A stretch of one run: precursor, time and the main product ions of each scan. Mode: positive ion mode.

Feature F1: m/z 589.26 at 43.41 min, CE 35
484.22 (Intensität 999)
413.16 (Intensität 601)
284.12 (Intensität 600)
571.33 (Intensität 538)
570.52 (Intensität 113)
256.15 (Intensität 94)
553.11 (Intensität 63)
568.99 (Intensität 46)
492.24 (Intensität 36)
387.22 (Intensität 35)
544.98 (Intensität 35)
456.10 (Intensität 33)
270.08 (Intensität 28)
316.19 (Intensität 25)

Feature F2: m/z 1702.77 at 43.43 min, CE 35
1630.31 (Intensität 999)
1551.61 (Intensität 676)
1589.74 (Intensität 234)
1631.23 (Intensität 188)
1685.08 (Intensität 116)
1571.47 (Intensität 114)
1625.94 (Intensität 110)
1611.58 (Intensität 105)
1641.42 (Intensität 89)
1658.61 (Intensität 84)
1486.77 (Intensität 71)
1633.85 (Intensität 67)
1520.92 (Intensität 66)
1610.02 (Intensität 62)

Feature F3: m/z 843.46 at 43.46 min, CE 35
728.46 (Intensität 999)
825.57 (Intensität 141)
596.26 (Intensität 138)
824.77 (Intensität 113)
697.33 (Intensität 66)
483.32 (Intensität 60)
826.58 (Intensität 54)
481.20 (Intensität 51)
631.36 (Intensität 42)
560.38 (Intensität 35)
482.64 (Intensität 34)
710.43 (Intensität 34)
368.24 (Intensität 25)
823.12 (Intensität 23)

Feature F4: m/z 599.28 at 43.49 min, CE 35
360.19 (Intensität 999)
581.13 (Intensität 767)
431.24 (Intensität 574)
580.21 (Intensität 237)
485.27 (Intensität 234)
484.33 (Intensität 231)
571.22 (Intensität 208)
240.22 (Intensität 137)
457.24 (Intensität 133)
582.18 (Intensität 119)
430.44 (Intensität 114)
456.17 (Intensität 112)
553.24 (Intensität 100)
563.01 (Intensität 99)

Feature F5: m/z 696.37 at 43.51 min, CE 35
678.32 (Intensität 999)
583.23 (Intensität 542)
454.36 (Intensität 523)
537.44 (Intensität 338)
668.37 (Intensität 310)
355.10 (Intensität 205)
579.29 (Intensität 195)
565.25 (Intensität 165)
528.26 (Intensität 142)
652.13 (Intensität 112)
650.12 (Intensität 109)
659.90 (Intensität 104)
567.29 (Intensität 101)
597.30 (Intensität 101)

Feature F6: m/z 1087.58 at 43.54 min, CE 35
728.50 (Intensität 999)
727.56 (Intensität 176)
840.39 (Intensität 175)
481.29 (Intensität 128)
1069.61 (Intensität 101)
941.42 (Intensität 82)
368.16 (Intensität 64)
710.52 (Intensität 60)
843.42 (Intensität 57)
582.30 (Intensität 43)
560.42 (Intensität 40)
599.29 (Intensität 34)
923.46 (Intensität 34)
959.48 (Intensität 32)

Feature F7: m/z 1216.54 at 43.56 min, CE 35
606.12 (Intensität 999)
753.05 (Intensität 357)
611.25 (Intensität 283)
1198.52 (Intensität 261)
1197.58 (Intensität 175)
491.08 (Intensität 158)
464.27 (Intensität 141)
916.06 (Intensität 88)
1195.10 (Intensität 80)
1201.10 (Intensität 72)
350.04 (Intensität 70)
1052.49 (Intensität 58)
724.98 (Intensität 55)
543.34 (Intensität 54)

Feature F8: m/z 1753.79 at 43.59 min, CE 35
1681.29 (Intensität 999)
1551.41 (Intensität 349)
1552.36 (Intensität 210)
1640.97 (Intensität 141)
1735.79 (Intensität 94)
1727.74 (Intensität 93)
1540.33 (Intensität 92)
1677.63 (Intensität 81)
1699.75 (Intensität 72)
1640.23 (Intensität 71)
1228.52 (Intensität 65)
1451.65 (Intensität 62)
1636.42 (Intensität 60)
1608.31 (Intensität 53)

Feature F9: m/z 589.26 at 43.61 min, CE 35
484.20 (Intensität 999)
413.19 (Intensität 679)
284.08 (Intensität 640)
571.40 (Intensität 576)
570.59 (Intensität 122)
256.19 (Intensität 110)
456.19 (Intensität 57)
553.20 (Intensität 56)
492.23 (Intensität 42)
569.05 (Intensität 37)
545.08 (Intensität 35)
502.17 (Intensität 33)
387.24 (Intensität 31)
495.14 (Intensität 26)

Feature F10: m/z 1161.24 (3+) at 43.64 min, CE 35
1087.61 (Intensität 999)
1540.72 (Intensität 490)
1088.59 (Intensität 470)
1541.79 (Intensität 461)
728.46 (Intensität 379)
1198.40 (Intensität 358)
1378.49 (Intensität 329)
971.68 (Intensität 301)
1377.71 (Intensität 285)
1942.84 (Intensität 152)
1941.74 (Intensität 147)
1199.13 (Intensität 145)
729.52 (Intensität 143)
1440.21 (Intensität 123)

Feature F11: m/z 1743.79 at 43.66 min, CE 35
1670.81 (Intensität 999)
1559.50 (Intensität 439)
1551.79 (Intensität 340)
1440.67 (Intensität 278)
1663.79 (Intensität 248)
1630.66 (Intensität 242)
1713.57 (Intensität 234)
1671.71 (Intensität 229)
1400.08 (Intensität 203)
1307.59 (Intensität 145)
1567.19 (Intensität 130)
1125.81 (Intensität 126)
1709.29 (Intensität 124)
1369.75 (Intensität 123)

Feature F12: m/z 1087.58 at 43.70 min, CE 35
728.51 (Intensität 999)
727.54 (Intensität 182)
840.32 (Intensität 176)
481.27 (Intensität 135)
1069.55 (Intensität 114)
941.48 (Intensität 76)
710.44 (Intensität 66)
368.22 (Intensität 57)
843.41 (Intensität 53)
599.36 (Intensität 38)
560.39 (Intensität 38)
959.37 (Intensität 36)
453.28 (Intensität 36)
582.37 (Intensität 33)

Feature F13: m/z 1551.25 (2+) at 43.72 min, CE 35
1257.34 (Intensität 999)
1498.98 (Intensität 390)
1207.77 (Intensität 320)
1053.20 (Intensität 194)
1248.18 (Intensität 171)
1976.98 (Intensität 162)
1463.16 (Intensität 149)
1248.84 (Intensität 134)
1533.47 (Intensität 124)
589.26 (Intensität 118)
997.51 (Intensität 106)
1905.89 (Intensität 91)
1463.77 (Intensität 91)
1618.71 (Intensität 82)

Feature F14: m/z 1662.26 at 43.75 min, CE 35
1551.51 (Intensität 999)
1589.79 (Intensität 795)
1574.29 (Intensität 138)
1333.08 (Intensität 103)
1643.08 (Intensität 87)
1644.88 (Intensität 86)
1156.75 (Intensität 85)
1236.74 (Intensität 80)
1601.78 (Intensität 78)
1571.12 (Intensität 78)
1538.57 (Intensität 75)
1636.68 (Intensität 72)
1532.19 (Intensität 72)
1621.58 (Intensität 71)

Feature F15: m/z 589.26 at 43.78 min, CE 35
484.19 (Intensität 999)
571.29 (Intensität 596)
413.23 (Intensität 596)
284.12 (Intensität 589)
256.15 (Intensität 101)
570.34 (Intensität 72)
553.02 (Intensität 65)
544.99 (Intensität 58)
495.01 (Intensität 45)
569.07 (Intensität 44)
492.18 (Intensität 44)
456.13 (Intensität 39)
387.22 (Intensität 34)
502.26 (Intensität 30)

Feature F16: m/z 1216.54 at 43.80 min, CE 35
606.11 (Intensität 999)
753.01 (Intensität 474)
1198.44 (Intensität 406)
611.31 (Intensität 221)
490.80 (Intensität 217)
464.22 (Intensität 216)
1197.62 (Intensität 204)
1195.50 (Intensität 169)
889.55 (Intensität 130)
916.11 (Intensität 121)
1189.13 (Intensität 113)
1183.67 (Intensität 91)
350.13 (Intensität 87)
1180.41 (Intensität 83)

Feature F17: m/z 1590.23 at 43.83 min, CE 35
1551.20 (Intensität 999)
1572.25 (Intensität 537)
1571.37 (Intensität 466)
1552.45 (Intensität 305)
1549.34 (Intensität 277)
1573.03 (Intensität 193)
1551.84 (Intensität 165)
1518.95 (Intensität 156)
1563.35 (Intensität 142)
1553.92 (Intensität 141)
1182.62 (Intensität 136)
1561.11 (Intensität 121)
1311.25 (Intensität 118)
1492.68 (Intensität 116)

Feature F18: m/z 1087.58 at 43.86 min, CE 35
728.45 (Intensität 999)
840.41 (Intensität 160)
481.21 (Intensität 117)
727.33 (Intensität 114)
1069.53 (Intensität 105)
941.35 (Intensität 86)
368.19 (Intensität 59)
710.46 (Intensität 56)
843.47 (Intensität 51)
582.43 (Intensität 37)
560.47 (Intensität 35)
1070.70 (Intensität 31)
599.28 (Intensität 29)
453.28 (Intensität 29)

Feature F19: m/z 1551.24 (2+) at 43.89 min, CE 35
1257.31 (Intensität 999)
1248.46 (Intensität 327)
1207.72 (Intensität 306)
1053.22 (Intensität 218)
1463.42 (Intensität 217)
1976.82 (Intensität 173)
1499.27 (Intensität 172)
1498.63 (Intensität 170)
589.34 (Intensität 157)
997.44 (Intensität 139)
1905.78 (Intensität 115)
1533.66 (Intensität 106)
1490.04 (Intensität 105)
1977.85 (Intensität 104)

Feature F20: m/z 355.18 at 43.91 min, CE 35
159.03 (Intensität 999)
310.09 (Intensität 654)
168.95 (Intensität 563)
337.06 (Intensität 397)
141.07 (Intensität 142)
267.05 (Intensität 134)
258.11 (Intensität 128)
197.01 (Intensität 70)
327.04 (Intensität 70)
284.05 (Intensität 65)
266.17 (Intensität 63)
240.08 (Intensität 62)
132.00 (Intensität 58)
268.18 (Intensität 40)

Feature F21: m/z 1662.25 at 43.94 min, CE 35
1589.87 (Intensität 999)
1551.80 (Intensität 480)
1549.63 (Intensität 167)
1551.09 (Intensität 165)
1552.50 (Intensität 161)
1601.54 (Intensität 157)
1521.77 (Intensität 138)
1604.36 (Intensität 107)
1600.78 (Intensität 97)
1363.64 (Intensität 92)
1645.22 (Intensität 79)
1613.32 (Intensität 75)
1465.56 (Intensität 71)
1629.50 (Intensität 69)

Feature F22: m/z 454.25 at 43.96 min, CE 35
426.25 (Intensität 999)
355.17 (Intensität 575)
367.25 (Intensität 401)
436.30 (Intensität 354)
435.69 (Intensität 161)
437.15 (Intensität 96)
368.19 (Intensität 83)
337.14 (Intensität 70)
286.02 (Intensität 56)
357.13 (Intensität 50)
411.22 (Intensität 50)
258.12 (Intensität 46)
342.22 (Intensität 43)
410.14 (Intensität 35)

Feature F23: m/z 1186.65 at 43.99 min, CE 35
728.41 (Intensität 999)
1168.62 (Intensität 273)
843.53 (Intensität 146)
939.50 (Intensität 129)
481.33 (Intensität 84)
990.38 (Intensität 69)
1167.80 (Intensität 65)
840.40 (Intensität 61)
580.33 (Intensität 60)
710.44 (Intensität 54)
1022.51 (Intensität 53)
1087.65 (Intensität 51)
1058.56 (Intensität 44)
826.59 (Intensität 43)

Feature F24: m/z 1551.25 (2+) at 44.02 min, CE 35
1257.26 (Intensität 999)
1498.91 (Intensität 318)
1976.90 (Intensität 243)
1053.20 (Intensität 238)
1463.37 (Intensität 190)
1207.64 (Intensität 190)
1248.87 (Intensität 139)
1248.13 (Intensität 132)
1905.92 (Intensität 115)
1198.84 (Intensität 112)
1208.35 (Intensität 111)
1353.61 (Intensität 103)
997.44 (Intensität 93)
688.28 (Intensität 83)

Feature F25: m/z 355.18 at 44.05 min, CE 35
159.00 (Intensität 999)
169.02 (Intensität 569)
310.08 (Intensität 547)
337.00 (Intensität 443)
141.04 (Intensität 170)
258.06 (Intensität 139)
267.05 (Intensität 127)
309.44 (Intensität 80)
197.15 (Intensität 67)
327.19 (Intensität 65)
284.14 (Intensität 65)
132.07 (Intensität 59)
266.27 (Intensität 59)
186.97 (Intensität 52)

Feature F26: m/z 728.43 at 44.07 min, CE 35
368.20 (Intensität 999)
481.31 (Intensität 963)
710.49 (Intensität 783)
564.27 (Intensität 449)
709.80 (Intensität 414)
582.34 (Intensität 381)
560.34 (Intensität 336)
453.37 (Intensität 332)
464.23 (Intensität 236)
600.31 (Intensität 221)
711.44 (Intensität 207)
393.26 (Intensität 173)
240.12 (Intensität 149)
599.28 (Intensität 138)

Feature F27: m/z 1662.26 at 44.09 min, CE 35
1589.78 (Intensität 999)
1551.49 (Intensität 910)
1604.27 (Intensität 369)
1498.57 (Intensität 363)
1645.38 (Intensität 239)
1593.88 (Intensität 178)
1637.06 (Intensität 165)
1340.07 (Intensität 137)
1343.03 (Intensität 121)
1535.30 (Intensität 121)
1531.37 (Intensität 114)
1569.38 (Intensität 112)
1561.63 (Intensität 106)
1319.32 (Intensität 105)

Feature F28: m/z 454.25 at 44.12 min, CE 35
426.22 (Intensität 999)
355.13 (Intensität 610)
367.21 (Intensität 443)
436.30 (Intensität 386)
435.70 (Intensität 178)
437.23 (Intensität 115)
368.17 (Intensität 87)
337.15 (Intensität 80)
411.09 (Intensität 71)
357.17 (Intensität 70)
286.03 (Intensität 59)
410.17 (Intensität 50)
258.15 (Intensität 47)
342.15 (Intensität 46)

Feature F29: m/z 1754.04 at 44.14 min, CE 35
1680.75 (Intensität 999)
1551.58 (Intensität 519)
1442.62 (Intensität 361)
1570.90 (Intensität 335)
1672.24 (Intensität 235)
1553.57 (Intensität 231)
1654.94 (Intensität 181)
1570.01 (Intensität 176)
1718.88 (Intensität 148)
1422.88 (Intensität 133)
1726.85 (Intensität 133)
1732.32 (Intensität 132)
1735.80 (Intensität 131)
1558.52 (Intensität 130)

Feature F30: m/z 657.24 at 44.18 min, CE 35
366.12 (Intensität 999)
204.07 (Intensität 349)
639.19 (Intensität 335)
638.35 (Intensität 275)
274.07 (Intensität 158)
562.91 (Intensität 135)
292.16 (Intensität 113)
621.02 (Intensität 105)
536.99 (Intensität 79)
612.99 (Intensität 66)
636.78 (Intensität 57)
640.11 (Intensität 53)
543.09 (Intensität 41)
534.98 (Intensität 36)

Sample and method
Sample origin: Homo sapiens
Acquired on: Thermo LTQ XL
Treatment: exercise on treadmill
Method: gel loaded with 175ug_Peptide
Material: sweat
Fraction: gel slice 3
Sample: chromatography: Reversed phase; Easy-Spray PepMap 50µm x 150µm, 100Å, 2µm
Project: The in-gel proteomic characterization of exercise-induced sweat - (part III)
